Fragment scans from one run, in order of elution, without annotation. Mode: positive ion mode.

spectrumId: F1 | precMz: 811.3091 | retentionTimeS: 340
425.1384|100
426.1453|23
426.1794|20
583.9217|15
204.0871|14
152.0133|14
480.9399|14
548.8888|14
369.3368|13
281.1501|13
694.9040|12
365.1047|12
531.1647|11
182.9756|11
574.2590|11
363.9964|10
202.0985|10
567.4104|10
151.0125|10
596.8126|10
622.8579|10
691.2250|10
724.9867|10
240.9926|10
402.2077|10
592.8856|10
184.0701|9
427.1313|9
452.8097|9
310.8468|8
410.2205|8
684.9366|8
658.9520|8
698.1514|8
577.1207|8
629.5584|8

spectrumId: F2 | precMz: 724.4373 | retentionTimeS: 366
437.1913|100
438.1927|30
439.2057|27
313.3214|16
609.0986|16
476.9031|13
483.8260|13
331.2356|12
184.0734|12
621.0091|12
285.1776|12
312.2891|12
159.0310|11
130.0835|11
213.1510|11
556.7598|11
588.1760|11
415.2566|10
666.4796|10
496.8905|10
551.1407|10
560.8197|10
146.9872|10
450.1236|10
560.9280|10
400.3284|9
477.9325|9
535.1214|9
492.1561|9
614.1277|9
246.9978|9
307.1430|9
500.1704|9
511.1218|9
541.1114|9
668.4827|9

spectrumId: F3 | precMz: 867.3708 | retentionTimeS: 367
453.1679|100
454.1704|32
455.1724|11
456.1699|3
437.1926|3
438.1942|2

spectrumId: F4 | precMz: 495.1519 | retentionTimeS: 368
437.1929|100
184.0690|19
264.8481|14
136.0776|12
329.1909|12
367.2693|12
120.0897|11
176.0645|11
226.0163|11
184.1122|10
394.1203|10
239.0525|10
341.0756|10
438.1895|10
321.8565|9
163.1663|9
175.0320|9
255.8038|9
493.2240|9
332.4086|9
407.2548|9
293.8122|8
386.9902|8
375.0781|8
360.0027|8
339.2095|8
235.9737|8
259.0570|8
398.4891|7
277.0356|7
124.9900|7
273.0598|6
491.3275|6
287.0438|5
432.4732|5

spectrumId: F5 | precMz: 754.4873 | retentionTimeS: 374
437.1905|100
184.0720|21
438.2016|14
457.1944|12
317.1663|11
277.1416|10
142.9335|9
693.4799|9
611.2888|9
546.9070|9
493.1490|8
138.0535|8
168.0600|8
439.1963|8
683.3201|8
381.1545|8
453.1823|8
599.0928|8
697.4903|8
662.9437|8
343.1346|7
338.3680|7
481.7689|7
577.9762|7
607.8778|7
104.1065|7
136.0428|7
437.9888|7
481.2368|7
556.3378|7
584.1431|7
718.2323|7
440.9185|7
528.2598|7
570.5213|7
355.0414|6

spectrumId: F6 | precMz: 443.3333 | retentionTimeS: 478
443.3331|100
213.0088|11
161.1336|10
180.8950|10
185.0682|10
180.9531|9
320.2963|9
165.1375|9
258.1043|9
131.0921|9
144.0783|9
359.1281|9
172.9840|8
188.1039|8
184.0660|8
162.1293|8
229.1469|8
324.8662|8
93.0694|8
315.8930|7
370.3690|7
137.1277|7
152.0035|7
313.8859|7
321.2112|7
226.9316|7
342.2843|7
104.1145|6
163.1104|6
178.9991|6
250.2921|6
402.9496|6
226.9645|6
347.4265|6
415.2484|6
297.3013|6

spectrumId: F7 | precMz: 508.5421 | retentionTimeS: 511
508.5464|100
451.3331|25
133.0844|16
183.1748|16
187.0260|16
140.0318|15
303.1602|15
186.0784|14
117.0938|14
339.3450|13
502.4049|13
123.1104|13
470.3062|13
152.9904|12
329.9523|12
491.3981|11
184.0772|11
256.2587|11
161.0227|10
450.3431|10
284.3015|10
499.2330|10
182.0788|10
282.3147|9
469.1774|9
379.2746|9
426.2043|9
426.9762|9
446.4663|9
436.3442|9
494.1781|8
112.1102|8
292.2266|8
506.5303|8
347.3341|7
442.6857|6

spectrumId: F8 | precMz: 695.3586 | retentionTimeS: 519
659.2851|100
581.2438|91
638.3127|45
637.3033|43
184.0723|30
525.1789|27
186.0719|20
582.2486|20
393.0898|17
93.0714|17
639.3264|17
659.3710|16
583.2585|16
382.8096|15
426.3234|15
552.5211|14
313.2032|14
141.0711|13
86.0961|13
91.0497|13
526.1862|12
567.9413|12
185.0765|12
692.3149|11
616.4307|11
469.1295|11
476.8209|11
225.0432|10
265.2494|10
335.2307|10
147.0162|10
313.2736|10
394.1086|10
525.0985|10
526.9359|10
693.4067|10

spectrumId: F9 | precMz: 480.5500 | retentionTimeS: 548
480.5497|100
310.2621|11
184.0733|11
381.3060|11
402.1922|10
109.1019|10
123.1170|10
307.2826|10
218.1195|9
275.0838|9
437.3402|9
465.3360|9
99.1174|9
326.2897|9
368.3560|9
381.1856|9
275.9813|9
321.2899|9
341.3181|9
418.2151|8
347.8345|8
405.1956|8
462.3734|8
166.0637|8
215.0563|8
269.0313|8
283.1738|8
322.3026|7
129.0631|7
326.1827|6
135.9687|6
253.0991|6
256.2969|6
478.5327|6
307.2234|5
242.2814|5

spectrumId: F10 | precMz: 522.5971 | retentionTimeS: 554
522.5969|100
491.5650|11
396.3963|10
520.5942|9
431.2831|9
143.0826|9
109.0955|9
478.2277|8
483.3098|8
369.2488|8
241.0234|8
270.3129|8
295.2106|7
385.2360|7
519.5870|7
476.5208|7
349.2480|7
451.2416|6
468.1957|6
520.3893|6
391.3702|6
340.3047|5
504.4471|5
456.3528|5
504.5093|5
490.5342|5
471.7941|5
247.8794|4
503.4386|4
516.8041|4
520.4846|4
164.9229|4
184.0770|3

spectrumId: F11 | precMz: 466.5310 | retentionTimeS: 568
466.5341|100
120.0809|26
116.0741|17
187.1128|17
270.2583|15
271.2755|14
156.0742|14
226.0400|14
427.2921|13
254.2386|13
119.0853|12
324.2036|12
165.1017|12
155.0775|11
417.8326|11
114.1100|11
297.2257|11
86.0942|11
108.0061|10
273.0005|10
464.1943|10
205.0993|10
235.0613|10
163.0671|10
189.9075|10
118.9877|9
203.0207|9
408.1576|9
326.3050|9
333.2061|9
184.0728|9
425.1171|9
388.1522|9
464.3008|9
369.3673|8
464.5175|8

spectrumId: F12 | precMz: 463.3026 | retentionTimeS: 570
407.2341|100
152.1016|85
133.0889|71
96.0403|68
397.2478|68
293.1718|60
246.1362|59
219.2185|58
148.0229|57
387.3107|56
171.1197|54
250.1475|54
141.0545|53
339.8247|53
320.1291|51
184.0690|49
415.2565|49
460.4387|49
307.2057|46
267.1725|45
330.2880|45
422.1632|45
283.0498|41
418.3693|39
204.9173|37
184.8844|36
324.3254|36
395.3207|36
463.3041|36
262.8653|34
170.0086|32
424.1833|32
129.9271|31
461.3819|31
461.3349|28
368.3595|25

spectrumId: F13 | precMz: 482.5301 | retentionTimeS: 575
480.5469|100
482.5259|53
226.2554|18
254.2787|18
203.0690|16
324.2860|16
312.3241|16
466.3482|14
384.1913|14
246.2423|14
232.0690|14
171.0209|13
311.3518|13
125.0589|12
383.2451|12
392.1691|12
259.2713|12
341.2957|12
437.4895|12
443.3392|11
158.0948|11
365.3289|11
260.7650|11
436.5005|11
451.3643|11
177.1131|10
395.3286|10
464.5367|10
465.5293|10
480.8965|10
419.4678|10
425.3673|10
283.3342|9
415.2971|9
216.2179|9
232.7964|9

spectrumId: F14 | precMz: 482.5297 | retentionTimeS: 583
480.5493|100
482.5230|57
254.2820|24
126.0902|17
97.0776|15
377.2137|15
107.0846|15
282.2811|14
191.1781|14
125.0833|13
255.2876|13
267.1270|13
331.1701|13
213.2293|12
308.1994|12
234.9395|12
480.3607|12
153.0567|12
242.2904|12
311.1413|11
436.4755|11
208.8486|11
467.3703|11
335.1649|10
282.3109|10
293.1820|10
402.2000|10
416.2698|10
282.3241|9
349.1887|9
463.2881|9
152.1530|9
183.8964|9
282.0374|9
202.8849|8
62.0462|8

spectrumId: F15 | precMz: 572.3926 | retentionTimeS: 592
572.3896|100
400.2436|36
248.1276|36
266.1378|32
202.1204|31
348.1444|24
460.2735|23
512.3717|22
288.1195|21
203.1268|19
220.1352|18
101.0723|14
401.2447|13
230.1156|13
267.1422|12
570.5959|12
204.1299|12
317.1726|11
193.0490|10
483.4632|10
166.0098|10
513.3755|10
73.9367|9
111.0791|9
213.0640|9
274.1811|8
288.0887|8
120.0658|8
330.1292|8
250.1444|8
113.1291|8
249.1303|7
218.1133|7
340.3160|7
514.3762|7
187.0912|7

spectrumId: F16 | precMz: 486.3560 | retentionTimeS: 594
486.3569|100
374.2300|43
483.5408|31
184.0721|13
113.0468|12
136.0830|12
341.1458|12
437.3615|12
263.1044|11
308.3362|11
375.2332|11
130.1064|11
467.3456|11
254.2962|11
262.1005|11
340.3496|10
383.1913|10
249.8871|10
428.2840|10
417.2405|9
171.1149|9
305.1263|9
265.0555|9
321.1228|9
377.2415|9
484.5354|9
322.3208|9
473.2990|9
159.1115|8
229.2317|8
353.9677|8
167.0721|8
405.3602|8
114.1167|8
180.8847|8
427.1124|8

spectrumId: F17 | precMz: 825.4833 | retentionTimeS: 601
184.0744|100
305.9806|72
264.2714|29
648.6212|17
252.2631|16
767.5811|16
185.0800|15
768.5901|15
766.5736|14
124.9988|13
306.9825|13
685.6249|13
551.4927|11
825.4727|10
309.0724|10
446.3315|10
345.1846|10
642.5819|10
708.5452|10
121.0982|9
697.4843|9
763.4973|9
523.4120|9
89.0632|9
618.6190|9
305.8632|8
307.9839|8
180.9056|8
285.2646|8
341.3029|8
101.0722|8
369.3978|8
537.3259|8
697.5526|8
111.1167|8
318.2609|8

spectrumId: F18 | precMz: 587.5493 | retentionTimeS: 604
587.5434|100
211.0635|71
207.0650|62
101.0713|57
183.0624|51
253.0719|50
163.0744|46
213.0773|46
181.0500|44
545.3561|40
585.6124|40
479.2680|35
546.3597|34
209.0833|33
585.4668|33
212.0668|33
139.0791|32
180.0751|32
249.2553|31
191.0690|31
166.0558|30
335.9805|30
203.1029|30
86.0960|29
161.0577|29
147.0438|28
527.3474|28
541.7308|27
580.4634|27
98.0593|26
269.2168|26
333.3331|26
121.0639|26
191.0901|26
307.3136|26
420.8041|26

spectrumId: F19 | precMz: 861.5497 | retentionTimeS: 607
415.1738|100
527.2988|91
471.2387|70
184.0731|65
563.2287|39
528.2997|33
619.2900|30
725.5590|29
732.4182|28
603.5273|25
581.2448|23
731.4197|22
416.1760|19
721.4687|17
489.2486|17
604.5427|17
859.6733|17
529.3038|16
268.0019|16
472.2378|16
861.5433|16
576.4997|15
409.0052|15
224.1074|15
385.0252|14
281.9771|14
385.3764|14
605.5727|14
675.3526|14
243.1171|14
605.5438|14
780.5436|14
789.5699|14
265.2717|13
564.2561|13
105.1087|13

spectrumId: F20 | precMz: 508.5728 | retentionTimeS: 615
508.5789|100
254.2892|11
506.5679|11
256.2662|10
422.7029|8
284.2921|7
168.0394|7
197.1277|7
288.7776|7
85.0993|7
256.2969|6
426.2118|6
391.1859|6
175.0347|6
465.3703|6
311.3731|6
151.0420|5
258.3185|5
168.0703|5
149.0259|5
361.1655|5
377.8089|5
270.3240|5
395.2376|5
298.3203|5
329.1116|5
505.5421|5
282.3072|5
381.8457|5
413.8605|5
445.1862|5
465.5290|5
123.1148|5
325.3252|5
334.2997|5
450.2083|5

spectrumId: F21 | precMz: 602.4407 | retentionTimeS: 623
225.0767|100
602.4360|70
226.0743|38
207.0632|36
545.3756|29
600.4261|23
488.3053|19
281.1364|14
265.1331|14
493.2751|14
560.4392|13
583.6106|12
179.0738|12
191.1399|12
105.0682|11
208.0654|11
264.1177|11
302.1058|11
255.0815|11
55.0775|11
207.0917|11
599.7797|11
163.0979|11
233.0212|11
233.1912|11
299.1456|11
315.2720|11
118.0833|11
209.0821|11
347.2233|11
572.5892|11
402.2323|10
434.2738|10
490.3156|10
599.6239|10
309.1744|10

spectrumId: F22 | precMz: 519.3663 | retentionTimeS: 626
519.3659|100
407.2415|26
408.2408|13
270.3180|8
295.1151|7
407.3329|6
516.5262|6
90.9834|6
154.0620|6
182.0602|5
504.5061|5
364.2361|5
85.0994|5
250.1384|5
181.0450|5
295.3069|5
410.1527|5
478.5461|5
168.9246|4
315.8475|4
139.0715|4
277.0974|4
297.1167|4
120.0812|4
167.0823|4
419.4074|4
478.9462|4
517.4471|4
517.3455|4
149.1280|4
420.3361|4
271.1877|4
411.1235|4
433.3381|4
320.3501|4
247.2388|4

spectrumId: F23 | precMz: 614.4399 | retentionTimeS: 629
614.4409|100
502.3209|20
239.0926|17
612.6473|15
390.1903|15
503.3135|15
373.1827|14
105.0742|13
283.3076|12
313.2651|12
339.2827|12
310.3098|12
249.1097|11
452.1421|11
593.4235|11
192.1001|11
202.1100|11
401.2559|11
579.5258|11
311.3233|11
321.2899|11
299.3031|10
148.0641|10
230.2528|10
101.0583|10
570.5120|10
350.1964|9
355.0677|9
600.6461|9
265.2462|9
372.1734|9
376.9748|9
566.5701|9
611.6429|9
263.1944|8
589.7490|8

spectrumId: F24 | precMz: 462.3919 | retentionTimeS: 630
420.3474|100
377.3607|39
423.2425|34
268.2949|31
322.1562|27
149.1303|27
231.1284|26
336.1776|25
403.3889|25
214.2612|24
460.4945|24
218.1046|23
121.0983|23
259.0378|23
392.1812|23
311.2783|22
149.0211|22
361.1693|22
181.0957|21
460.2514|20
185.9944|19
322.3525|18
459.4628|18
427.8475|17
460.4177|17
198.0693|16
130.9010|15
224.9716|14
318.0201|14
324.2827|13
402.3436|13
371.8551|12

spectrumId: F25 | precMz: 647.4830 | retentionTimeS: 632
647.4823|100
535.3254|20
218.1401|17
645.6245|17
124.0829|17
645.4691|17
262.2518|16
182.0817|16
243.2077|16
420.2752|15
250.2486|15
114.1315|14
279.2208|14
111.1107|14
604.3552|13
335.2194|13
282.2735|13
375.2481|13
391.2532|13
196.1328|13
132.1048|13
329.1950|12
265.2732|12
419.8067|12
283.2645|11
82.0591|11
519.4661|11
566.5124|11
221.2219|11
518.2978|11
474.3895|11
507.3814|11
644.5966|11
346.2685|10
209.1048|10
264.2682|10

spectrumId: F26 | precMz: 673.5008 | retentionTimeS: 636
673.5026|100
671.4866|21
138.1000|19
119.0853|12
292.9845|11
375.1971|11
602.8152|11
334.2170|11
109.0976|10
238.1220|10
379.2820|10
413.2900|10
222.0233|9
124.0859|9
545.3410|9
172.0101|9
120.0894|9
458.3466|9
484.9282|9
391.2386|9
617.5805|9
419.3699|9
626.9175|9
117.0700|8
282.2844|8
301.1868|8
585.5270|8
398.3260|8
319.9654|7
671.5593|7
437.1983|7
466.5253|7
97.0619|7
117.0893|7
143.0849|7
376.3261|7

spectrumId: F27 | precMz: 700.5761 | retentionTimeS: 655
184.0741|100
264.2704|22
265.2742|16
520.5103|11
490.4878|7
200.1175|6
282.2806|6
62.0026|6
521.4974|6
256.2698|6
241.1478|6
125.0005|6
502.4954|5
682.5608|5
164.0949|5
490.5230|5
122.1048|5
207.7649|5
641.5251|5
82.9458|5
247.1549|5
262.2092|5
697.4189|5
362.9367|5
487.2486|4
662.4545|4
338.3398|4
185.0780|4
197.1171|4
219.1221|4
149.1404|4
351.2956|4
642.5251|4
80.9484|4
518.4796|4
697.5449|4

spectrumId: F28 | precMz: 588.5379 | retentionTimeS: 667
588.5374|100
172.0860|15
437.3818|14
477.8372|14
174.1496|13
161.0808|12
495.1819|12
93.0676|12
181.0877|11
472.0840|11
135.0015|11
153.0618|11
259.1627|11
298.3066|10
547.6699|10
216.9231|10
310.3082|10
335.1397|10
586.4843|10
569.4821|10
215.1788|10
295.8911|10
350.3340|10
419.1832|10
554.6233|10
140.8351|9
541.5881|9
423.2794|9
570.4313|9
217.1340|8
292.9066|8
263.0945|8
403.9961|8
407.9934|8
422.3270|8
489.0172|8

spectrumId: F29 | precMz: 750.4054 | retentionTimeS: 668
709.3785|100
747.5032|54
711.3798|51
710.3858|31
748.5012|27
712.3892|22
184.0720|19
251.0913|17
688.4717|14
687.4820|12
309.2965|12
252.0937|10
269.1032|10
275.1497|9
410.8694|9
142.9496|9
589.5246|9
159.0888|9
480.3695|9
443.2213|8
259.0155|8
155.1495|8
632.4902|8
298.0114|8
124.0872|8
135.0870|7
212.0671|7
746.6093|7
611.4910|7
669.2468|7
199.2321|7
280.2744|7
409.9874|7
708.4001|7
448.0429|7
463.2384|7

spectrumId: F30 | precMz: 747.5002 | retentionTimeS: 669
747.4950|100
709.3825|96
710.3815|50
184.0710|45
251.0913|38
744.5428|34
603.5295|27
605.5427|27
575.3591|27
606.5608|23
745.5633|18
306.2777|17
252.0992|17
711.3837|14
635.3427|14
206.1085|14
635.3779|13
603.6075|13
604.5366|12
687.4899|12
334.1904|12
743.5231|12
101.0743|12
494.6906|11
93.0675|11
666.5260|11
675.5014|10
417.3210|10
709.4673|10
118.0853|10
269.1030|10
463.2221|10
337.2677|10
405.8679|10
496.3367|10
522.5323|10

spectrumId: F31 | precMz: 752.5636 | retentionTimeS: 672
709.3794|100
711.3799|67
710.3845|52
712.3807|24
752.5590|19
749.5040|16
184.0745|14
748.5023|14
269.1012|12
615.4853|12
709.4703|10
146.9827|8
713.3884|8
164.0140|8
441.2311|8
251.0906|8
264.2756|7
709.5533|7
749.9855|7
250.1507|7
289.2403|7
339.3448|7
328.7688|7
710.6657|7
571.5375|7
164.9868|7
750.4156|6
177.0893|6
326.4050|6
545.6151|6
710.5245|6
629.4637|6
688.4997|6
464.0843|6
330.2916|6
750.4924|6

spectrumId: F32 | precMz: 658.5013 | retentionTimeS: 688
225.0755|100
658.5020|85
207.0643|50
226.0779|36
161.0573|35
655.4937|32
489.3110|27
179.0682|25
656.4897|24
197.0770|23
243.0821|23
601.4395|21
337.2038|19
546.3937|17
547.3730|16
656.6199|15
355.2075|15
317.2108|14
245.0988|14
432.2416|13
441.3398|13
200.9500|12
81.0680|12
602.4429|11
225.1265|11
95.0998|11
133.0889|11
189.0512|11
445.3160|11
118.0723|11
167.0589|11
338.1990|11
357.1494|10
403.0295|10
113.1354|10
373.2323|10

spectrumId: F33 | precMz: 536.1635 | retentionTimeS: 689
299.0617|100
281.0512|74
415.0392|42
282.2777|40
299.3036|39
504.0991|38
264.2692|36
149.0434|34
223.0633|34
282.0415|33
283.0314|32
239.0997|32
344.9833|31
533.3248|30
534.5950|28
503.1042|27
326.9727|25
224.0570|24
190.9610|23
360.0102|23
147.0651|22
345.9798|22
533.4280|21
176.0608|21
300.0619|21
359.0528|21
262.2543|20
489.7907|20
250.2512|20
313.0306|20
362.0309|20
533.5743|20
355.0075|20
415.7954|20
503.1486|20
280.2623|19

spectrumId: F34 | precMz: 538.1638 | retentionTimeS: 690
282.2781|100
536.5733|97
299.0591|72
147.0656|69
301.0591|55
149.0434|55
281.0525|45
283.0453|45
415.0348|41
223.0622|39
359.0308|39
299.3064|35
345.9756|34
302.0570|30
344.9778|28
492.5500|27
167.0588|26
239.1026|26
284.2989|26
262.2482|25
396.1947|25
162.1572|24
348.9770|24
264.2642|23
147.0136|21
123.1169|21
225.0525|20
362.0195|20
341.0166|20
282.3263|19
286.0341|19
493.5417|19
254.2387|19
268.8420|19
280.2575|19
137.9016|18

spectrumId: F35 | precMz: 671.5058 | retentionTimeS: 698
671.5020|100
559.3790|36
558.3681|29
239.0885|29
429.2672|29
311.2924|28
446.2505|28
137.1068|24
436.4717|24
244.1600|22
669.7017|22
290.2014|21
435.3470|21
600.2904|21
210.0542|20
528.6438|20
162.9963|19
312.3033|19
436.4219|19
197.0412|19
267.8913|19
537.0778|18
80.9517|18
667.5942|18
240.0864|18
177.0894|17
433.4081|17
668.5910|17
337.3633|17
463.2500|17
515.2378|17
669.5525|17
217.0431|16
262.2600|16
276.1273|16
608.5059|16

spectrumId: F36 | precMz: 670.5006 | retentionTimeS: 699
670.5011|100
558.3729|30
325.1064|12
239.0833|12
523.4688|12
428.2298|11
667.6268|11
264.2660|10
385.3027|10
249.2963|10
441.3148|10
265.2785|9
292.2061|9
570.5876|9
176.0671|9
309.3453|9
336.1411|9
342.1116|9
395.3445|9
446.2443|9
487.2382|9
575.5032|9
601.3378|9
118.0853|9
277.1183|9
311.2887|9
330.2014|9
428.3245|9
666.5825|9
312.2961|8
495.5842|8
537.5936|8
550.4783|8
227.2402|8
432.3822|8
182.1887|8

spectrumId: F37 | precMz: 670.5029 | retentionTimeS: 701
670.5008|100
558.3711|31
118.0877|20
294.1263|14
277.1279|14
408.3234|14
260.9293|14
236.1482|13
551.1979|13
609.1440|13
296.1411|12
616.5699|12
667.6223|12
87.0433|12
311.2964|12
569.4450|12
559.3710|11
86.9413|11
256.2591|11
157.0945|11
557.9247|11
316.1199|10
175.1297|9
394.3815|9
414.1564|9
233.0244|9
276.1237|9
109.0646|9
283.2646|9
509.0800|9
446.2515|8
484.7063|8
522.4925|8
529.4905|8
616.3429|8
649.4155|8

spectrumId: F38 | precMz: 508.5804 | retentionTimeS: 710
508.5801|100
469.3825|14
412.4420|10
448.3076|10
492.5567|10
360.2591|9
109.1059|9
214.1272|9
493.5384|9
245.1517|8
255.2825|8
226.2822|8
228.2305|8
455.1902|8
506.5225|8
429.3246|8
411.4615|8
124.1137|7
506.5617|7
235.8423|7
251.2588|7
286.0375|7
487.3653|7
258.2782|7
326.2794|7
242.2843|7
133.0911|6
270.3238|6
444.2259|6
147.1173|6
254.2836|6
85.1011|6
152.9584|6
385.8958|6
493.8332|6
210.0483|6

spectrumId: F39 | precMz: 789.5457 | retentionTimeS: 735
184.0739|100
789.5485|59
620.5374|19
649.5141|19
226.9568|18
786.5939|18
353.1674|16
185.0772|15
605.5327|15
125.0004|14
606.5546|14
650.5142|14
785.5906|13
190.0228|13
569.6813|13
145.0847|12
508.4380|12
238.9574|12
521.1567|12
186.1218|12
297.1048|11
627.5307|11
748.4898|11
167.9750|11
680.0245|11
220.1792|11
551.4071|11
725.4799|11
677.4041|11
719.4956|11
652.5134|10
787.5694|10
524.3608|10
786.5127|10
786.6463|10
210.1147|10

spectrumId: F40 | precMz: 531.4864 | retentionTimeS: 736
531.4874|100
522.5916|42
523.5962|33
162.0467|22
185.1526|16
184.8957|16
292.2170|15
158.9863|14
209.1222|14
269.2666|14
523.6793|14
176.0675|13
158.9642|13
264.2807|13
285.8198|13
411.2409|13
254.9911|13
147.0106|13
228.2247|13
329.0654|13
528.5510|13
529.5405|13
295.0886|12
57.9723|12
132.9835|12
307.9491|12
348.9408|12
286.0585|12
104.0074|11
526.6130|11
175.0167|11
254.2520|11
191.1346|11
216.9235|11
417.0906|11
529.6371|11

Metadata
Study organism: Homo sapiens
Instrument: maXis
Preparation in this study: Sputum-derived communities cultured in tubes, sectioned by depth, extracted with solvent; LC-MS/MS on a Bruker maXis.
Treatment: tobramycin
Material: sputum culture section
Dataset: 3D WinCF Tubes
Repository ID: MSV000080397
